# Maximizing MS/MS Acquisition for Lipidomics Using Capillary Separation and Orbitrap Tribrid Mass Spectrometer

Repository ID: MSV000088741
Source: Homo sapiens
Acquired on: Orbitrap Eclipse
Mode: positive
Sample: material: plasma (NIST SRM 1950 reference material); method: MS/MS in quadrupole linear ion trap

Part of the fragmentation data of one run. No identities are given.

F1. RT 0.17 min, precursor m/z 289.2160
mz,intensity
98.9861,100
57.0190,33
54.9540,32
229.0410,31
121.1321,19
270.9830,19
215.1100,18
173.0440,17
69.0910,16
163.0100,15
201.2460,15
145.0841,15
85.0330,13
123.0950,13
151.1491,12
97.0550,12
132.9410,12
216.7891,12

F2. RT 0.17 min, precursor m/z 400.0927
mz,intensity
129.0441,100
146.9430,78
199.1621,66
258.8461,60
101.0880,56
200.0410,50
70.9980,40
85.0580,34
88.0561,30
213.9591,25
130.1120,25
72.0760,25
148.0630,25
142.9060,24
111.0650,19
84.0090,19
248.9720,17
300.2550,16

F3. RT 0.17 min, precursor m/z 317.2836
mz,intensity
299.2811,100
121.1460,70
80.9220,58
219.1200,51
135.0710,51
227.0920,51
253.1691,41
271.0230,40
56.9271,39
138.1110,36
260.9960,36
281.1781,35
147.1030,35
264.2330,33
145.1060,33
57.9210,32
84.9121,31
111.1350,30

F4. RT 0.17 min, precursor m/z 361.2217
mz,intensity
128.9570,100
185.0710,75
215.1560,44
120.8420,43
315.0150,40
342.9300,38
164.0851,37
97.0930,33
163.1330,32
57.0791,29
159.0151,27
105.0090,24
179.1440,24
98.9221,23
164.9710,22
70.8960,21
225.0921,21
216.9981,21

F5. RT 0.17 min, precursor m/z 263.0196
mz,intensity
163.1170,100
95.0800,86
135.1310,79
245.0200,62
203.0640,60
97.0471,58
246.2150,55
151.0941,54
109.0441,52
85.0610,52
121.1060,50
217.2090,48
106.9221,44
123.0940,44
161.9630,43
112.9101,42
137.1150,42
105.0390,42

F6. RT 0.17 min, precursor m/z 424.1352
mz,intensity
99.0340,100
407.3011,37
211.2641,33
379.2420,24
281.9410,23
102.8911,23
311.2241,21
257.0350,21
85.1061,20
216.9970,20
177.0530,20
251.1341,19
192.9470,18
205.0880,18
94.9441,18
262.9580,17
164.9980,17
365.1880,15

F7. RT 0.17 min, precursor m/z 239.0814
mz,intensity
221.0730,100
91.0370,58
105.0530,49
44.9340,38
73.0041,37
89.0880,30
56.9590,25
95.0560,20
183.0710,18
81.0751,16
163.1361,14
69.0230,13
122.8940,12
193.0981,11
109.1310,10
85.0480,10
58.9790,9
147.0960,9

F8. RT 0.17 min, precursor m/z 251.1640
mz,intensity
59.0111,100
235.1331,95
196.0750,71
56.9160,54
149.9800,33
100.9950,32
223.9791,28
98.9850,26
60.0050,21
149.0931,17
140.0980,16
241.8500,16
152.0520,15
176.1011,14
119.9690,11
121.0970,10
179.0810,10
154.0111,9

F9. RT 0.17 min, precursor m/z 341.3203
mz,intensity
99.0530,100
73.0231,60
91.0591,51
54.8950,15
325.0110,8
325.3130,7
75.1010,6
69.0551,6
70.9950,5
85.0380,5
324.7070,4
323.0020,4

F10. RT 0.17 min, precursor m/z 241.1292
mz,intensity
68.9710,100
57.0270,83
82.9940,47
97.0780,43
223.0080,38
54.9610,37
105.0050,32
71.0111,32
109.1330,32
95.0980,31
123.0880,31
156.8951,27
185.1071,26
81.0550,26
138.9640,24
107.1330,22
111.1270,21
121.0940,20

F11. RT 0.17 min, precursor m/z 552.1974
mz,intensity
239.1010,100
241.0000,79
221.0670,67
223.1210,47
225.0300,42
301.0300,41
227.0110,35
299.0310,33
297.0800,31
240.0180,29
148.9470,26
295.1170,25
167.0031,24
370.9840,24
222.0141,23
226.0240,22
371.3201,22
300.0601,13

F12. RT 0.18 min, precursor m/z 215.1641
mz,intensity
121.0020,100
100.0561,36
123.0711,32
54.9330,28
179.9231,27
83.0741,19
81.0580,18
101.0980,18
95.0440,18
56.9730,17
168.0080,15
128.0830,14
69.0270,13
97.1130,13
93.0370,13
99.0630,13
158.9960,13
129.0570,12

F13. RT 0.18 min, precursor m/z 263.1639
mz,intensity
123.0700,100
162.9951,77
57.0161,69
135.0220,69
217.2670,53
109.0951,49
105.0580,49
245.1250,47
97.0541,46
147.0290,45
164.9930,39
149.1190,37
106.9771,34
118.9951,33
137.0980,33
218.0490,32
202.9880,31
163.9461,30

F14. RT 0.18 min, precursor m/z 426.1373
mz,intensity
203.1490,100
185.0710,26
139.1481,26
71.0331,13
57.0350,9

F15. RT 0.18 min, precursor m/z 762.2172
mz,intensity
301.0110,100
417.1080,59
222.9080,48
360.9260,30
600.8960,29
434.7370,26
417.9011,25
354.9110,25
481.1460,19
727.0300,19
603.2550,19
239.9641,17
448.1430,16
564.7571,15
477.8381,15
613.2740,15
298.7610,15
560.0311,15

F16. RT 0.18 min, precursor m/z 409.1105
mz,intensity
228.8920,100
271.8460,54
270.7150,48
229.9280,41
272.1740,41
271.1380,39
364.1710,26
350.0940,20
292.8750,19
96.9890,18
173.0330,14
392.1550,14
226.1460,13
361.8010,13
290.2180,13
259.8250,12
279.8180,12
227.2090,12

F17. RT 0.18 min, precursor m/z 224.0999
mz,intensity
149.9711,100
148.9651,79
72.9450,30
168.0600,23
209.9801,22
99.9880,21
74.9431,18
163.9011,17
91.1220,15
98.0360,13
136.9820,12
93.0181,12
178.1640,10
94.9050,10
148.0700,9
155.8860,8
108.0921,8
70.0060,8

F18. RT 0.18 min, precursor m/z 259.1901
mz,intensity
113.0881,100
54.9740,37
111.0730,17
215.8680,9
98.9920,8
85.9591,7
242.2130,7
95.0051,7
142.9990,7
189.2250,6
57.0371,6
129.9620,6
81.0000,6
225.1390,6
159.9600,5
102.1340,5
123.1080,5
176.1370,5

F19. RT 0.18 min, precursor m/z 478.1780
mz,intensity
371.0490,100
241.0390,70
297.0790,55
224.9870,54
222.9630,52
300.9740,46
298.9901,46
149.0681,45
227.0170,38
239.0201,35
221.0800,35
166.9050,35
240.0630,34
295.0980,24
151.0880,22
296.0941,19
355.0570,18
226.1000,17

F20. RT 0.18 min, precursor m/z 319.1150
mz,intensity
98.9481,100
120.9890,31
301.1400,17
70.8911,16
259.0490,12
225.2300,10
57.0151,10
148.9480,10
113.9470,10
224.8490,9
261.3130,8
74.8870,8
109.0590,7
201.0341,6
125.0330,6
218.9150,6
229.2131,5
113.0050,5

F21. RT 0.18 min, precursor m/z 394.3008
mz,intensity
359.9341,100
144.9680,80
150.0620,76
312.2631,70
150.9440,68
273.7250,67
225.1240,66
169.9230,64
358.3380,63
162.0020,63
72.0770,60
311.0251,57
281.7061,57
85.1091,56
317.1041,55
151.8420,54
149.0361,52
186.8630,50

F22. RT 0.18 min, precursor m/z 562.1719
mz,intensity
268.9131,100
328.8270,85
406.9590,55
389.0760,30
287.1561,28
329.2220,25
465.0930,24
349.2010,23
347.0171,23
88.9620,18
527.3830,18
283.3521,17
461.8381,16
228.0660,16
421.0780,16
345.7800,15
488.0970,15
355.0830,14

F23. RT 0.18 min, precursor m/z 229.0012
mz,intensity
109.0750,100
108.1111,86
54.9320,77
100.1231,76
56.9920,75
148.0281,74
68.9570,72
101.0660,69
184.1601,61
201.8871,51
212.1680,50
89.0540,48
70.9070,38
111.0480,37
83.0341,37
115.0331,36
55.9770,31
72.0360,31

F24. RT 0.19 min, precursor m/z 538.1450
mz,intensity
301.0171,100
299.0861,82
416.9560,75
300.1510,38
148.9401,28
282.9530,28
360.9860,22
167.0101,22
505.1160,20
223.1170,14
346.8670,12
225.0941,11
239.1930,10
150.9810,9
281.2430,8
282.1381,7
239.8361,7
280.9150,7

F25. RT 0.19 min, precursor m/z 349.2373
mz,intensity
147.0260,100
228.9940,73
148.9610,47
331.2470,18
85.0060,16
70.9830,16
100.0480,10
270.9740,10
303.2580,9
137.0780,9
163.0061,9
97.0900,9
285.1721,8
231.0770,8
109.0490,8
223.0610,7
135.0111,7
113.1551,6

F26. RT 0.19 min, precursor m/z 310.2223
mz,intensity
101.0100,100
59.0430,70
59.9640,26
56.9391,25
265.1790,23
87.0790,10
291.9481,9
228.2630,7
181.0451,7
114.8900,6
153.1350,5
141.9961,5
85.0021,4
109.0730,4
106.9561,4

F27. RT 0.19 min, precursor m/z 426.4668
mz,intensity
270.9741,100
229.0141,87
349.1890,26
59.0381,11
182.0390,10
203.1360,9
111.0231,8
71.0481,8
209.0231,8
84.9300,8
363.1440,7
212.7741,7
214.1691,7
398.8630,7
227.2740,7
56.9160,7
141.9751,6
326.2550,6

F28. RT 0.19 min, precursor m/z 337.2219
mz,intensity
87.0550,100
58.9300,47
122.9410,47
108.9870,45
273.3260,36
97.0800,29
154.9330,27
205.0621,26
81.1130,26
308.8111,25
56.9741,24
82.9260,24
280.9741,23
110.9920,22
197.0281,21
144.9841,19
174.8960,19
69.0000,19

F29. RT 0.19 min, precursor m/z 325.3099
mz,intensity
56.9961,100
83.0200,59
71.1000,47
68.9611,43
97.0950,33
110.9630,30
108.9890,27
85.0610,22
58.9160,18
307.2361,18
175.1301,14
95.0870,14
289.2920,14
218.8180,12
165.0720,12
146.8771,12
232.9150,12
139.1090,12

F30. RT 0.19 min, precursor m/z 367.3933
mz,intensity
59.0090,100
56.9600,64
83.0441,35
243.9581,34
85.0910,30
69.0130,27
229.2741,21
137.1381,19
209.1991,19
269.0531,18
149.0161,17
226.0280,16
101.1280,16
110.9610,16
88.0080,15
331.1001,14
144.9460,14
120.9580,13

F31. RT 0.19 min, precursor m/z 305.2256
mz,intensity
164.0031,100
111.1220,66
259.1220,64
69.0450,62
109.1280,61
112.0900,55
137.1471,44
177.1020,42
80.9441,41
287.1110,40
123.0730,38
95.0320,34
189.0971,33
85.1110,31
107.0080,30
160.9670,28
82.8991,28
121.0750,26

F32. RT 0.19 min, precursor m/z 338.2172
mz,intensity
101.1350,100
87.0170,38
128.9581,17
171.0640,16
93.0580,16
319.9350,11
123.1400,10
160.0030,10
292.1570,10
256.0380,9
248.8271,8
63.0140,7
225.1780,7
275.8610,7
217.1740,7
144.9720,7
88.0931,7
275.3350,7

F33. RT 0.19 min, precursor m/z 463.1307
mz,intensity
360.9741,100
430.9970,44
359.9840,17
342.9521,16
72.9930,13
90.9660,11
167.0461,10
359.2430,8
358.8201,7
148.9260,6
447.0720,6
407.9131,6
223.0481,5
93.0660,4
425.6930,4
74.0011,4

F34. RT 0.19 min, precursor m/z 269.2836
mz,intensity
100.0151,100
99.0400,93
54.9820,53
57.0041,50
71.0250,40
158.0220,28
81.0070,17
89.0271,16
58.9060,12
98.0321,11
84.0940,9
211.0951,9
164.9591,9
217.1810,8
253.0491,8
174.1950,8
105.0430,7
122.0570,6

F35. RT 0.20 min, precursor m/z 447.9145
mz,intensity
98.9420,100
361.9261,66
208.8760,57
360.8950,35
359.9961,30
320.8950,20
91.0630,20
148.9360,19
319.1181,19
73.0750,18
430.9120,17
166.9970,15
211.0240,14
224.8900,14
99.9680,11
226.0721,10
169.1130,9
409.1771,9

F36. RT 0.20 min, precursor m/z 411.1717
mz,intensity
327.1360,100
368.9431,61
270.2910,22
369.4431,18
238.0750,17
230.7790,17
326.7200,12
274.7180,11
365.4220,10
158.9310,9
235.0590,8
115.1440,8
141.9760,8
99.0830,8
394.7020,7
323.1860,7
101.0160,7
229.0281,7

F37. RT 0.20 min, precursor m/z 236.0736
mz,intensity
122.1271,100
221.0400,69
182.0110,67
210.0771,37
164.1591,34
58.8870,33
56.9131,33
86.9881,25
72.9800,24
105.1110,17
196.0190,17
107.9771,16
83.1110,14
156.0840,14
224.0841,13
96.0780,13
81.0371,12
135.9320,12

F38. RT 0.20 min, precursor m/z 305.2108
mz,intensity
164.0271,100
112.0730,18
56.9280,12
287.2300,10
259.2470,10
69.0790,9
81.0511,8
135.0840,7
109.0700,5
175.0100,5
95.0350,4
85.0951,4
217.1540,4
252.0630,4
148.9670,4

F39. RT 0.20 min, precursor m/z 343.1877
mz,intensity
163.0410,100
73.0240,43
104.9591,42
91.0220,38
327.1670,11
93.0531,11
219.9280,10
69.0080,9
97.1001,8
326.7710,8
285.0781,7
157.2010,7
101.0641,7
74.0100,7
56.9530,6
325.1740,6
123.0851,5
109.8921,5

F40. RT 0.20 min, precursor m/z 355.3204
mz,intensity
285.0331,100
72.9331,72
91.0130,66
268.9610,17

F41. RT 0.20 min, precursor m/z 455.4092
mz,intensity
230.9500,100
376.3310,60
395.2440,48
389.0970,41
239.1960,41
412.8141,36
438.2740,33
309.2640,32
236.7491,30
120.9891,30
254.8170,29
167.0961,29
326.1591,28
377.2970,28
437.7970,27
437.1460,26
72.0720,25
57.0250,24

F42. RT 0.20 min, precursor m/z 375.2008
mz,intensity
357.1571,100
99.0670,82
288.9290,38
91.0670,32
287.1280,30
359.0361,27
300.8361,24
107.9081,22
107.0841,20
73.1080,20
286.7650,16
253.7861,16
301.8091,15
245.2090,14
123.1320,14
133.0610,13
71.0261,13
329.0160,13

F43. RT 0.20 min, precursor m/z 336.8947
mz,intensity
59.0290,100
86.9530,98
308.7410,94
244.7851,91
108.9701,79
318.9080,60
139.1440,58
202.0240,53
56.9960,50
183.1551,44
68.8911,43
233.1240,41
265.1310,37
319.2230,36
182.0250,34
136.9150,34
178.9360,32
143.0570,31

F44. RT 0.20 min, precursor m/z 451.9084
mz,intensity
210.8770,100
98.9580,77
322.7841,37
435.0790,24
200.0981,23
294.7940,20
212.8870,19
133.0451,16
366.7470,16
221.1131,15
356.9820,12
102.1390,11
249.9960,11
284.8200,10
339.3661,10
64.9100,10
415.8400,10
276.1160,10

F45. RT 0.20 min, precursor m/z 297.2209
mz,intensity
227.1111,100
56.9131,39
73.0380,28
54.9220,28
90.9041,22
226.0161,19
229.1331,19
224.8500,18
69.0010,16
81.0310,15
70.9610,14
225.1680,14
85.0350,12
93.0170,10
75.0340,9
282.8730,9
139.1290,6
83.0630,6

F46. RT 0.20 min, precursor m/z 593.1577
mz,intensity
355.0731,100
298.9561,37
224.9101,32
221.1281,28
212.9420,23
432.2201,23
373.0470,23
72.9801,21
468.1610,19
529.2411,18
292.1300,17
359.0491,17
239.0771,17
448.1000,14
575.1050,14
355.4240,13
280.8370,12
199.1850,11

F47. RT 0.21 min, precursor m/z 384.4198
mz,intensity
59.0011,100
56.8900,27
117.0800,26
367.3400,24
70.9580,23
111.0710,21
113.1380,21
175.0501,16
142.9980,15
366.3980,14
201.9430,12
97.1051,12
177.0211,12
254.7360,11
264.8630,11
99.9570,10
349.3400,9
205.1050,9

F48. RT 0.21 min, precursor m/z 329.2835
mz,intensity
98.9721,100
240.0011,24
222.2000,16
174.9930,13
226.0550,5
221.1490,5
238.9380,4
176.8910,4

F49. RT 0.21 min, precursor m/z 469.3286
mz,intensity
451.2550,100
143.0700,73
189.2270,65
225.1400,61
452.4961,59
133.0201,46
96.9040,45
401.9750,39
175.1900,35
353.0710,35
170.9510,32
289.0891,30
265.7810,29
268.1630,27
209.0170,25
221.0620,25
429.3640,23
409.6620,23

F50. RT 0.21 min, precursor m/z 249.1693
mz,intensity
193.0520,100
160.9631,99
118.1390,61
56.9720,53
137.0550,35
59.0230,27
133.0840,26
86.0440,25
135.1471,23
231.1940,22
95.0270,22
123.1530,20
189.1080,19
120.9560,15
109.0820,12
160.0300,12
54.9670,11
79.0200,11

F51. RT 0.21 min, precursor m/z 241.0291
mz,intensity
157.9060,100
215.9331,59
85.9970,57
126.0310,52
159.9770,48
176.1290,40
224.2760,24
158.9721,21
88.0880,20
225.0700,20
213.8780,20
100.0720,19
136.8800,19
83.0371,19
55.0041,18
186.0611,18
223.9550,18
182.1380,16

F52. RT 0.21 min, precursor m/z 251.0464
mz,intensity
58.9630,100
235.1040,87
57.0260,59
196.0801,51
59.9710,45
101.0911,26
148.9190,24
149.9400,23
98.9730,16
234.2901,16
95.8910,14
152.0780,12
224.0011,10
208.1020,10
95.0750,9
163.1080,8
121.0161,8
139.9230,8

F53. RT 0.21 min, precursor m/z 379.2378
mz,intensity
249.9700,100
232.0530,99
361.3170,53
321.2350,52
250.3050,51
71.0100,42
83.1161,42
351.2650,30
123.0701,27
286.8080,25
95.0931,25
225.0460,21
113.0590,20
173.9330,20
316.2980,20
107.0890,19
222.0991,18
150.9460,18

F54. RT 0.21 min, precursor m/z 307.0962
mz,intensity
56.9481,100
101.0281,100
58.9610,85
121.0491,48
73.0181,27
115.0780,26
291.1660,24
70.9520,20
178.0160,19
249.0110,16
164.1201,15
290.0320,15
99.0330,14
191.7930,14
193.0160,13
222.2531,13
127.1610,12
116.9870,12

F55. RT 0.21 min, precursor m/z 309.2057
mz,intensity
58.9810,100
57.0560,11
123.0540,8
117.1061,5

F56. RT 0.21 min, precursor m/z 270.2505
mz,intensity
98.9410,100
99.9820,71
56.9930,34
54.8940,34
70.9340,25
158.1580,22
45.9170,12
68.9830,10
227.9160,10
109.0590,10
85.0661,8
95.0980,7
83.1120,7
253.3120,6
192.0401,6
176.7950,5
103.0870,5
111.1490,4

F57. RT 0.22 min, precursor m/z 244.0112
mz,intensity
83.1001,100
54.9790,86
159.9321,29
216.0211,16
72.9771,16
112.0610,12
84.8690,7
129.9630,7
226.0180,7
157.9171,7
102.8730,7
116.9660,7
131.9340,6
141.0860,5
198.1231,5
143.8831,5
81.0011,5

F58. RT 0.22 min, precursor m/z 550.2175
mz,intensity
240.0070,100
241.0231,66
222.0380,55
225.0811,46
221.0710,41
166.9840,37
226.1360,35
223.0121,34
241.9761,33
296.1400,31
238.9590,30
372.2170,27
356.0581,27
302.0011,25
297.0871,25
298.0550,23
300.1490,23
354.8971,23

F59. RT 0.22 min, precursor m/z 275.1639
mz,intensity
275.1660,100
135.1461,30
257.1360,25
161.0900,23
57.0210,22
123.0420,19
163.0981,19
121.1131,14
187.0491,14
89.1110,14
93.1261,14
85.0960,13
95.1200,13
148.8970,12
80.9940,12
147.1040,11
179.1430,11
136.9390,10

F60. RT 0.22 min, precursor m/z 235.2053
mz,intensity
218.9861,100
140.8890,61
180.1170,43
95.0770,41
56.9440,30
57.9830,11
179.0911,10
104.1160,9
76.9140,8
105.0390,7
